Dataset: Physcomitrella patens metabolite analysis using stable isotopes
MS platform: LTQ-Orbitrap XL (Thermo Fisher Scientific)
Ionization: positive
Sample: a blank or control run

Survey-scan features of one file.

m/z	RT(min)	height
501.427	48.99	1.4e4
419.316	48.99	8.3e3
660.231	48.99	7.3e3
198.125	48.99	6.8e3
502.374	48.99	5.8e3
488.395	49.03	8.6e3
328.275	49.03	7.3e3
690.479	49.03	6.8e3
634.416	49.03	6.5e3
574.344	49.03	6.5e3
482.251	49.03	6.0e3
638.412	49.03	6.0e3
530.318	49.03	5.9e3
686.484	49.03	5.7e3
431.331	49.03	5.7e3
622.416	49.03	5.3e3
631.461	49.03	5.2e3
474.270	49.03	5.1e3
350.217	49.03	4.9e3
646.417	49.03	4.9e3
660.432	49.03	4.7e3
216.020	49.03	4.3e3
634.489	49.03	4.1e3
692.422	49.07	1.2e4
414.322	49.07	5.1e3
640.588	49.12	4.4e3
643.588	49.16	7.8e3
742.196	49.16	4.6e3
593.158	49.20	1.4e4
556.173	49.20	1.2e4
466.374	49.20	9.0e3
602.499	49.20	7.1e3
576.447	49.20	5.7e3
832.579	49.20	5.7e3
544.385	49.20	5.6e3
862.589	49.20	5.4e3
452.337	49.20	5.2e3
456.369	49.24	9.4e3
486.379	49.24	8.5e3
508.437	49.24	7.2e3
